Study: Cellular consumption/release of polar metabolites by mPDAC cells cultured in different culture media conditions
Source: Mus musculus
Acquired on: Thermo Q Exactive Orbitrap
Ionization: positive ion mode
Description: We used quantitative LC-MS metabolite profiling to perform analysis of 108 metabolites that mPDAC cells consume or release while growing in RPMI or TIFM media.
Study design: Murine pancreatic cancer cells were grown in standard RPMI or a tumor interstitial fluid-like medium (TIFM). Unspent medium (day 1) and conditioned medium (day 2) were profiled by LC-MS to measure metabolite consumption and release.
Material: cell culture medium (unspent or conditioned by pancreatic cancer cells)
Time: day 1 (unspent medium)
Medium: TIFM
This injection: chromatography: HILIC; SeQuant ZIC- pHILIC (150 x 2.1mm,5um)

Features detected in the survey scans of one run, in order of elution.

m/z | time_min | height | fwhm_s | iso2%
106.981 | 7.22 | 4.4e4 | 12 | -
341.050 | 7.24 | 8.2e4 | 22 | -
285.120 | 7.24 | 8.1e4 | 19 | -
280.140 | 7.24 | 7.6e4 | 14 | -
300.202 | 7.24 | 6.3e4 | 28 | -
192.139 | 7.24 | 5.6e4 | 16 | -
256.176 | 7.24 | 5.0e4 | 28 | -
184.145 | 7.24 | 4.4e4 | 23 | -
349.070 | 7.24 | 4.1e4 | 10 | -
119.093 | 7.24 | 3.9e4 | 17 | -
168.077 | 7.26 | 3.5e5 | 46 | -
267.110 | 7.26 | 1.1e5 | 11 | -
637.999 | 7.26 | 8.1e4 | 7 | -
219.077 | 7.26 | 7.2e4 | 38 | -
212.113 | 7.26 | 6.3e4 | 14 | -
405.200 | 7.26 | 5.8e4 | 25 | -
137.071 | 7.26 | 5.1e4 | 7 | -
105.068 | 7.26 | 4.5e4 | 10 | -
116.073 | 7.28 | 2.0e5 | 17 | -
191.093 | 7.28 | 1.0e5 | 10 | -
104.074 | 7.28 | 9.3e4 | 28 | -
174.149 | 7.28 | 7.0e4 | 54 | -
180.102 | 7.28 | 6.7e4 | 46 | -
106.972 | 7.28 | 6.1e4 | 23 | -
243.075 | 7.28 | 5.1e4 | 17 | -
297.218 | 7.28 | 5.0e4 | 17 | -
211.170 | 7.28 | 4.6e4 | 16 | -
213.143 | 7.28 | 4.4e4 | 26 | -
248.114 | 7.28 | 4.2e4 | 12 | -
296.157 | 7.30 | 4.2e5 | 10 | -
146.083 | 7.30 | 2.1e5 | 12 | -
229.123 | 7.30 | 2.0e5 | 13 | -
264.167 | 7.30 | 1.6e5 | 14 | -
267.167 | 7.30 | 1.3e5 | 8 | -
151.036 | 7.30 | 7.7e4 | 22 | -
152.032 | 7.30 | 5.6e4 | 10 | -
209.154 | 7.30 | 5.5e4 | 34 | -
468.304 | 7.30 | 4.6e4 | 7 | -
253.124 | 7.30 | 4.1e4 | 7 | -
129.076 | 7.32 | 4.3e5 | 13 | -
269.071 | 7.32 | 1.2e5 | 13 | -
317.208 | 7.32 | 8.2e4 | 13 | -
192.062 | 7.32 | 6.3e4 | 12 | -
272.151 | 7.32 | 4.2e4 | 10 | -
164.094 | 7.34 | 4.4e5 | 14 | -
167.101 | 7.34 | 1.1e5 | 14 | -
253.130 | 7.34 | 7.5e4 | 13 | -
166.094 | 7.34 | 7.2e4 | 14 | -
125.108 | 7.34 | 5.0e4 | 10 | -
648.463 | 7.34 | 5.0e4 | 16 | -
208.040 | 7.34 | 4.6e4 | 8 | -
177.124 | 7.34 | 4.2e4 | 18 | -
84.045 | 7.34 | 4.0e4 | 11 | -
171.077 | 7.36 | 4.9e5 | 19 | -
218.093 | 7.36 | 3.8e5 | 8 | -
292.151 | 7.36 | 2.1e5 | 10 | -
129.066 | 7.36 | 1.8e5 | 17 | -
289.161 | 7.36 | 7.1e4 | 12 | -
138.043 | 7.36 | 4.6e4 | 8 | -
198.186 | 7.36 | 4.0e4 | 7 | -
196.111 | 7.38 | 6.5e5 | 10 | -
172.061 | 7.38 | 4.0e5 | 11 | -
167.113 | 7.38 | 1.4e5 | 12 | -
268.151 | 7.38 | 1.2e5 | 10 | -
119.084 | 7.38 | 6.2e4 | 12 | -
369.177 | 7.38 | 5.6e4 | 10 | -
422.870 | 7.38 | 4.2e4 | 8 | -
190.085 | 7.38 | 4.0e4 | 8 | -
178.123 | 7.40 | 3.5e5 | 29 | -
138.095 | 7.40 | 2.5e5 | 11 | -
209.114 | 7.40 | 1.6e5 | 8 | -
104.067 | 7.40 | 1.1e5 | 22 | -
302.276 | 7.40 | 9.5e4 | 24 | -
227.044 | 7.40 | 6.4e4 | 7 | -
175.108 | 7.40 | 6.3e4 | 16 | -
330.203 | 7.40 | 5.7e4 | 13 | -
189.083 | 7.40 | 5.1e4 | 8 | -
262.125 | 7.40 | 4.4e4 | 29 | -
161.074 | 7.42 | 2.0e5 | 10 | -
179.056 | 7.42 | 1.3e5 | 12 | -
223.150 | 7.42 | 9.0e4 | 18 | -
276.158 | 7.42 | 5.5e4 | 17 | -
131.082 | 7.42 | 4.7e4 | 11 | -
586.857 | 7.42 | 4.6e4 | 11 | -
208.109 | 7.42 | 4.5e4 | 13 | -
283.166 | 7.42 | 4.4e4 | 10 | -
181.015 | 7.42 | 3.9e4 | 10 | -
152.102 | 7.44 | 2.4e5 | 10 | -
121.040 | 7.44 | 1.6e5 | 8 | -
322.911 | 7.44 | 1.2e5 | 26 | -
136.043 | 7.44 | 1.2e5 | 42 | -
134.091 | 7.44 | 8.0e4 | 10 | -
167.013 | 7.44 | 8.0e4 | 10 | -
152.057 | 7.44 | 6.3e4 | 14 | -
391.961 | 7.44 | 4.6e4 | 13 | -
360.324 | 7.44 | 4.1e4 | 8 | -
157.074 | 7.46 | 9.0e5 | 16 | -
261.122 | 7.46 | 3.9e5 | 38 | -
162.113 | 7.46 | 2.5e5 | 65 | -
140.048 | 7.46 | 2.2e5 | 8 | -
180.077 | 7.46 | 1.5e5 | 8 | -
301.172 | 7.46 | 1.2e5 | 17 | -
179.049 | 7.46 | 1.0e5 | 13 | -
424.026 | 7.46 | 9.3e4 | 8 | -
637.979 | 7.46 | 7.5e4 | 20 | -
156.139 | 7.46 | 6.5e4 | 32 | -
144.928 | 7.46 | 6.0e4 | 19 | -
161.093 | 7.46 | 5.1e4 | 13 | -
87.056 | 7.46 | 4.3e4 | 11 | -
220.082 | 7.46 | 4.0e4 | 7 | -
277.096 | 7.46 | 3.9e4 | 10 | -
234.919 | 7.46 | 3.8e4 | 11 | -
184.072 | 7.48 | 5.9e5 | 13 | -
139.057 | 7.48 | 1.9e5 | 8 | -
162.097 | 7.48 | 9.7e4 | 37 | -
117.066 | 7.48 | 6.9e4 | 49 | -
139.035 | 7.48 | 6.5e4 | 8 | -
298.177 | 7.48 | 5.7e4 | 12 | -
260.137 | 7.48 | 5.7e4 | 7 | -
104.061 | 7.48 | 4.8e4 | 12 | -
179.126 | 7.48 | 4.2e4 | 8 | -
341.071 | 7.48 | 3.7e4 | 7 | -
104.075 | 7.50 | 1.0e5 | 31 | -
120.066 | 7.50 | 7.4e4 | 44 | -
157.061 | 7.50 | 6.3e4 | 11 | -
370.234 | 7.50 | 4.0e4 | 11 | -
72.081 | 7.52 | 5.4e5 | 4 | -
283.073 | 7.52 | 2.0e5 | 12 | -
444.896 | 7.52 | 5.0e4 | 22 | -
328.219 | 7.52 | 4.2e4 | 8 | -
162.078 | 7.54 | 1.6e5 | 8 | -
137.083 | 7.54 | 1.4e5 | 30 | -
228.099 | 7.54 | 8.7e4 | 11 | -
181.100 | 7.54 | 7.1e4 | 10 | -
286.153 | 7.54 | 6.7e4 | 13 | -
227.140 | 7.54 | 6.5e4 | 24 | -
186.113 | 7.54 | 5.6e4 | 19 | -
570.458 | 7.54 | 5.5e4 | 12 | -
208.134 | 7.54 | 5.3e4 | 14 | -
344.229 | 7.54 | 4.9e4 | 31 | -
275.278 | 7.54 | 4.8e4 | 13 | -
102.092 | 7.54 | 4.5e4 | 18 | -
278.249 | 7.54 | 4.3e4 | 10 | -
284.198 | 7.54 | 3.7e4 | 16 | -
243.080 | 7.56 | 2.8e5 | 12 | -
236.145 | 7.56 | 1.5e5 | 16 | -
212.106 | 7.56 | 1.2e5 | 11 | -
147.081 | 7.56 | 6.8e4 | 24 | -
246.171 | 7.56 | 5.4e4 | 29 | -
753.788 | 7.56 | 5.1e4 | 8 | -
122.098 | 7.56 | 4.0e4 | 17 | -
280.166 | 7.58 | 2.5e5 | 69 | -
195.135 | 7.58 | 2.1e5 | 17 | -
107.674 | 7.58 | 7.8e4 | 12 | -
199.170 | 7.58 | 7.7e4 | 19 | -
346.196 | 7.58 | 7.5e4 | 13 | -
168.947 | 7.58 | 6.7e4 | 26 | -
174.088 | 7.58 | 6.5e4 | 35 | -
216.124 | 7.58 | 4.9e4 | 38 | -
264.156 | 7.60 | 4.9e5 | 12 | -
84.081 | 7.60 | 3.5e5 | 12 | -
129.103 | 7.60 | 3.4e5 | 17 | -
368.219 | 7.60 | 1.1e5 | 8 | -
177.116 | 7.60 | 1.0e5 | 12 | -
553.800 | 7.60 | 8.6e4 | 8 | -
182.132 | 7.60 | 7.7e4 | 8 | -
246.134 | 7.60 | 7.5e4 | 38 | -
180.045 | 7.60 | 5.0e4 | 20 | -
272.151 | 7.60 | 3.8e4 | 19 | -
247.149 | 7.62 | 1.7e5 | 12 | -
378.170 | 7.62 | 1.4e5 | 10 | -
332.186 | 7.62 | 1.4e5 | 63 | -
228.124 | 7.62 | 1.1e5 | 56 | -
243.120 | 7.62 | 1.0e5 | 14 | -
158.097 | 7.62 | 1.0e5 | 30 | -
316.191 | 7.62 | 8.8e4 | 20 | -
178.108 | 7.62 | 7.4e4 | 14 | -
135.104 | 7.62 | 7.1e4 | 7 | -
616.177 | 7.62 | 7.1e4 | 47 | -
271.357 | 7.62 | 6.0e4 | 10 | -
177.124 | 7.62 | 5.9e4 | 11 | -
211.170 | 7.62 | 5.6e4 | 11 | -
318.301 | 7.62 | 5.4e4 | 17 | -
668.862 | 7.62 | 5.1e4 | 6 | -
118.081 | 7.64 | 9.7e5 | 6 | -
118.093 | 7.64 | 2.9e5 | 11 | -
212.085 | 7.64 | 2.1e5 | 18 | -
360.199 | 7.64 | 1.4e5 | 8 | -
131.084 | 7.64 | 1.4e5 | 13 | -
201.053 | 7.64 | 9.3e4 | 11 | -
198.113 | 7.64 | 8.9e4 | 32 | -
262.150 | 7.64 | 7.0e4 | 7 | -
214.181 | 7.64 | 6.8e4 | 34 | -
469.810 | 7.64 | 6.4e4 | 11 | -
294.443 | 7.64 | 5.8e4 | 7 | -
506.435 | 7.64 | 5.7e4 | 19 | -
271.363 | 7.64 | 5.1e4 | 17 | -
154.087 | 7.64 | 5.1e4 | 16 | -
158.611 | 7.64 | 4.8e4 | 18 | -
170.093 | 7.66 | 5.5e5 | 12 | -
118.092 | 7.66 | 5.3e5 | 12 | 108
123.056 | 7.66 | 3.3e5 | 6 | -
130.083 | 7.66 | 3.2e5 | 11 | -
254.126 | 7.66 | 2.5e5 | 5 | -
134.082 | 7.66 | 2.0e5 | 32 | -
265.102 | 7.66 | 1.8e5 | 13 | -
196.064 | 7.66 | 1.8e5 | 17 | -
118.105 | 7.66 | 1.5e5 | 5 | -
195.089 | 7.66 | 1.4e5 | 19 | -
215.095 | 7.66 | 1.2e5 | 16 | -
125.108 | 7.66 | 9.0e4 | 17 | -
261.146 | 7.66 | 8.0e4 | 18 | -
452.396 | 7.66 | 7.9e4 | 17 | -
523.469 | 7.66 | 6.5e4 | 28 | -
165.625 | 7.66 | 6.3e4 | 22 | -
98.850 | 7.66 | 6.2e4 | 6 | -
99.431 | 7.66 | 5.8e4 | 7 | -
130.098 | 7.66 | 5.5e4 | 12 | -
401.888 | 7.66 | 5.5e4 | 23 | -
74.240 | 7.66 | 5.3e4 | 6 | -
163.076 | 7.66 | 4.3e4 | 16 | -
167.022 | 7.66 | 4.0e4 | 6 | -
356.219 | 7.68 | 7.0e5 | 12 | -
144.102 | 7.68 | 5.2e5 | 16 | -
162.051 | 7.68 | 2.3e5 | 12 | -
455.422 | 7.68 | 2.0e5 | 10 | -
159.493 | 7.68 | 1.8e5 | 12 | -
423.998 | 7.68 | 1.6e5 | 8 | -
341.175 | 7.68 | 1.3e5 | 11 | -
130.100 | 7.68 | 1.3e5 | 11 | -
103.087 | 7.68 | 1.1e5 | 17 | -
411.286 | 7.68 | 1.1e5 | 12 | -
352.322 | 7.68 | 9.4e4 | 8 | -
340.349 | 7.68 | 9.0e4 | 12 | -
260.146 | 7.68 | 6.5e4 | 11 | -
177.070 | 7.68 | 6.4e4 | 58 | -
234.186 | 7.68 | 5.8e4 | 11 | -
232.191 | 7.68 | 5.6e4 | 22 | -
408.369 | 7.68 | 5.3e4 | 32 | -
263.128 | 7.68 | 5.2e4 | 7 | -
133.063 | 7.68 | 5.0e4 | 19 | -
275.105 | 7.68 | 4.9e4 | 6 | -
234.134 | 7.68 | 4.7e4 | 11 | -
228.233 | 7.68 | 3.7e4 | 13 | -
329.175 | 7.70 | 4.9e5 | 11 | -
250.115 | 7.70 | 2.9e5 | 10 | -
212.106 | 7.70 | 2.4e5 | 14 | -
212.087 | 7.70 | 1.9e5 | 16 | -
122.100 | 7.70 | 1.8e5 | 10 | -
164.130 | 7.70 | 1.2e5 | 13 | -
176.129 | 7.70 | 1.1e5 | 7 | -
130.073 | 7.70 | 1.0e5 | 14 | -
187.108 | 7.70 | 8.3e4 | 26 | -
96.081 | 7.70 | 7.6e4 | 11 | -
301.112 | 7.70 | 7.4e4 | 12 | -
196.081 | 7.70 | 7.1e4 | 17 | -
360.180 | 7.70 | 7.0e4 | 34 | -
190.050 | 7.70 | 6.8e4 | 36 | -
526.433 | 7.70 | 6.4e4 | 16 | -
174.113 | 7.70 | 5.9e4 | 17 | -
138.055 | 7.70 | 5.4e4 | 24 | -
130.864 | 7.70 | 4.5e4 | 8 | -
109.809 | 7.70 | 4.1e4 | 16 | -
283.166 | 7.70 | 3.8e4 | 17 | -
158.154 | 7.72 | 4.7e5 | 49 | -
76.094 | 7.72 | 2.8e5 | 12 | -
202.043 | 7.72 | 1.3e5 | 8 | -
240.171 | 7.72 | 9.5e4 | 8 | -
215.103 | 7.72 | 8.8e4 | 19 | -
355.092 | 7.72 | 6.3e4 | 10 | -
213.143 | 7.72 | 6.2e4 | 12 | -
753.796 | 7.72 | 5.8e4 | 8 | -
259.191 | 7.72 | 5.8e4 | 6 | -
186.149 | 7.72 | 5.5e4 | 8 | -
227.139 | 7.72 | 5.1e4 | 8 | -
149.337 | 7.72 | 4.9e4 | 17 | -
301.948 | 7.72 | 4.8e4 | 8 | -
204.108 | 7.74 | 1.6e5 | 14 | -
315.159 | 7.74 | 1.4e5 | 14 | -
166.073 | 7.74 | 1.2e5 | 10 | -
273.101 | 7.74 | 1.1e5 | 11 | -
300.244 | 7.76 | 1.9e5 | 13 | -
217.119 | 7.76 | 7.7e4 | 29 | -
142.087 | 7.76 | 6.2e4 | 48 | -
171.138 | 7.76 | 5.9e4 | 11 | -
104.067 | 7.76 | 5.8e4 | 7 | -
265.152 | 7.76 | 4.3e4 | 7 | -
153.041 | 7.78 | 1.3e5 | 10 | -
104.067 | 7.78 | 1.1e5 | 8 | -
203.103 | 7.78 | 5.5e4 | 30 | -
147.081 | 7.78 | 5.1e4 | 8 | -
188.453 | 7.78 | 4.4e4 | 6 | -
152.102 | 7.80 | 3.1e5 | 14 | -
175.023 | 7.80 | 2.3e5 | 12 | -
216.050 | 7.80 | 9.5e4 | 8 | -
242.125 | 7.80 | 5.8e4 | 10 | -
198.080 | 7.80 | 4.8e4 | 7 | -
118.083 | 7.82 | 4.0e5 | 5 | -
175.072 | 7.82 | 1.4e5 | 11 | -
197.005 | 7.82 | 1.1e5 | 10 | -
106.075 | 7.82 | 8.3e4 | 7 | -
388.343 | 7.82 | 5.6e4 | 10 | -
276.145 | 7.82 | 5.6e4 | 5 | -
148.118 | 7.84 | 1.8e5 | 50 | -
134.091 | 7.84 | 8.6e4 | 8 | -
173.093 | 7.84 | 6.3e4 | 6 | -
132.068 | 7.86 | 2.5e5 | 12 | -
400.888 | 7.86 | 2.4e5 | 42 | -
424.023 | 7.86 | 1.3e5 | 8 | -
246.134 | 7.86 | 8.4e4 | 8 | -
221.093 | 7.86 | 7.5e4 | 8 | -
284.100 | 7.88 | 4.8e5 | 16 | -
257.125 | 7.88 | 2.2e5 | 21 | -
267.159 | 7.88 | 2.0e5 | 10 | -
161.097 | 7.88 | 1.1e5 | 26 | -
227.133 | 7.88 | 9.7e4 | 10 | -
226.108 | 7.88 | 9.4e4 | 28 | -
103.956 | 7.88 | 6.8e4 | 11 | -
399.892 | 7.88 | 6.5e4 | 26 | -
128.954 | 7.90 | 4.1e5 | 62 | -
152.057 | 7.90 | 2.9e5 | 15 | -
226.149 | 7.90 | 2.8e5 | 16 | -
194.103 | 7.90 | 1.1e5 | 7 | -
252.145 | 7.90 | 8.1e4 | 22 | -
152.048 | 7.92 | 4.2e5 | 155 | -
391.285 | 7.92 | 2.6e5 | 79 | -
193.134 | 7.92 | 2.4e5 | 76 | -
201.087 | 7.92 | 1.6e5 | 28 | -
102.128 | 7.92 | 1.2e5 | 6 | -
112.087 | 7.92 | 1.1e5 | 11 | -
182.112 | 7.94 | 4.1e5 | 14 | -
116.039 | 7.94 | 3.4e5 | 15 | -
165.105 | 7.94 | 2.5e5 | 14 | -
306.082 | 7.94 | 2.2e5 | 15 | -
301.952 | 7.94 | 1.0e5 | 6 | -
122.094 | 7.96 | 5.3e5 | 8 | -
159.436 | 7.96 | 2.1e5 | 17 | -
753.793 | 7.96 | 2.1e5 | 6 | -
384.581 | 7.96 | 1.5e5 | 10 | -
647.459 | 7.96 | 1.5e5 | 8 | -
224.261 | 7.96 | 1.4e5 | 5 | -
287.221 | 7.96 | 1.4e5 | 18 | -
128.071 | 7.96 | 1.3e5 | 7 | -
172.097 | 7.96 | 1.1e5 | 89 | -
136.097 | 7.96 | 1.1e5 | 6 | -
121.093 | 7.98 | 8.5e5 | 15 | -
121.073 | 7.98 | 4.5e5 | 11 | -
121.104 | 7.98 | 3.5e5 | 8 | -
283.123 | 7.98 | 2.9e5 | 38 | -
335.005 | 7.98 | 2.7e5 | 7 | -
274.275 | 7.98 | 2.4e5 | 85 | -
341.050 | 7.98 | 2.3e5 | 14 | -
160.035 | 7.98 | 1.9e5 | 12 | -
73.075 | 7.98 | 1.9e5 | 6 | -
865.332 | 7.98 | 1.7e5 | 15 | -
98.826 | 7.98 | 1.6e5 | 7 | -
96.145 | 7.98 | 1.5e5 | 14 | -
113.241 | 7.98 | 1.2e5 | 8 | -
74.221 | 7.98 | 1.2e5 | 15 | -
85.220 | 7.98 | 1.0e5 | 12 | -
86.420 | 7.98 | 9.8e4 | 14 | -
98.840 | 7.98 | 9.0e4 | 10 | -
122.085 | 8.00 | 8.0e5 | 14 | -
237.197 | 8.00 | 4.4e5 | 156 | -
142.134 | 8.00 | 3.1e5 | 51 | -
384.323 | 8.00 | 2.7e5 | 25 | -
194.049 | 8.00 | 2.6e5 | 12 | -
662.512 | 8.00 | 2.5e5 | 15 | -
168.776 | 8.00 | 1.8e5 | 17 | -
188.440 | 8.00 | 1.7e5 | 8 | -
104.427 | 8.00 | 1.7e5 | 13 | -
264.962 | 8.00 | 1.6e5 | 17 | -
192.272 | 8.00 | 1.6e5 | 19 | -
211.764 | 8.00 | 1.5e5 | 14 | -
119.329 | 8.00 | 1.5e5 | 9 | -
224.129 | 8.00 | 1.3e5 | 29 | -
85.214 | 8.00 | 1.3e5 | 14 | -
79.115 | 8.00 | 1.2e5 | 15 | -
72.699 | 8.00 | 1.1e5 | 13 | -
638.338 | 8.00 | 1.1e5 | 19 | -
241.168 | 8.02 | 9.6e5 | 9 | -
159.494 | 8.02 | 4.6e5 | 15 | -
125.071 | 8.02 | 3.8e5 | 99 | -
185.093 | 8.02 | 3.1e5 | 88 | -
523.457 | 8.02 | 2.4e5 | 15 | -
350.417 | 8.02 | 2.3e5 | 18 | -
111.360 | 8.02 | 2.1e5 | 17 | -
865.298 | 8.02 | 2.1e5 | 10 | -
92.482 | 8.02 | 1.9e5 | 13 | -
294.445 | 8.02 | 1.9e5 | 19 | -
188.445 | 8.02 | 1.8e5 | 17 | -
149.338 | 8.02 | 1.5e5 | 19 | -
82.647 | 8.02 | 1.5e5 | 9 | -
165.626 | 8.02 | 1.5e5 | 13 | -
102.889 | 8.02 | 1.5e5 | 13 | -
162.562 | 8.02 | 1.5e5 | 17 | -
74.852 | 8.02 | 1.4e5 | 18 | -
301.949 | 8.02 | 1.4e5 | 11 | -
320.607 | 8.02 | 1.3e5 | 14 | -
75.486 | 8.02 | 1.3e5 | 12 | -
